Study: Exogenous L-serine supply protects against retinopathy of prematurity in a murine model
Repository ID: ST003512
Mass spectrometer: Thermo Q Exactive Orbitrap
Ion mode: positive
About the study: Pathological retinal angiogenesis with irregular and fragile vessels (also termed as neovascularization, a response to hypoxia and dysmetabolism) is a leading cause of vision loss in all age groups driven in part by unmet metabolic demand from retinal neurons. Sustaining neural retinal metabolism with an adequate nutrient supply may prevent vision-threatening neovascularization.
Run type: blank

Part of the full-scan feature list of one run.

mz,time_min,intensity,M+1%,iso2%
106.0864,3.56,7.7e3,-,-
200.0730,3.56,6.2e3,-,-
116.0706,3.59,4.3e4,-,-
274.9348,3.59,1.5e4,-,-
348.9006,3.59,8.1e3,-,-
268.0450,3.59,7.9e3,-,-
166.1069,3.59,6.5e3,-,-
122.0566,3.59,6.1e3,-,-
349.9081,3.61,2.3e4,-,-
179.1271,3.61,1.9e4,-,-
229.9141,3.61,1.7e4,-,-
234.0145,3.61,1.1e4,-,-
166.9852,3.61,9.7e3,-,-
184.9204,3.61,8.8e3,-,-
135.0134,3.61,8.1e3,-,-
112.0394,3.61,6.0e3,-,-
332.9630,3.63,4.5e4,-,-
183.9879,3.63,3.5e4,-,-
168.9925,3.63,2.8e4,-,-
177.1114,3.63,1.2e4,-,-
103.0868,3.63,1.1e4,-,-
231.9123,3.63,8.9e3,-,-
334.9589,3.63,7.1e3,-,-
217.1539,3.65,3.1e4,-,-
317.9365,3.65,2.6e4,-,-
182.9221,3.65,2.0e4,-,-
227.9429,3.65,1.8e4,-,-
397.9040,3.65,1.6e4,-,-
303.9960,3.65,1.5e4,-,-
351.9060,3.65,1.2e4,-,-
319.9344,3.65,1.1e4,-,-
179.0631,3.65,6.5e3,-,-
183.0039,3.67,2.7e4,-,-
159.1567,3.67,6.1e3,-,-
195.1009,3.67,5.9e3,-,-
144.1380,3.70,8.5e3,-,-
300.2006,3.72,5.1e4,13,-
90.0553,3.72,9.3e3,-,-
179.9772,3.72,7.7e3,-,-
283.1740,3.74,5.2e4,14,-
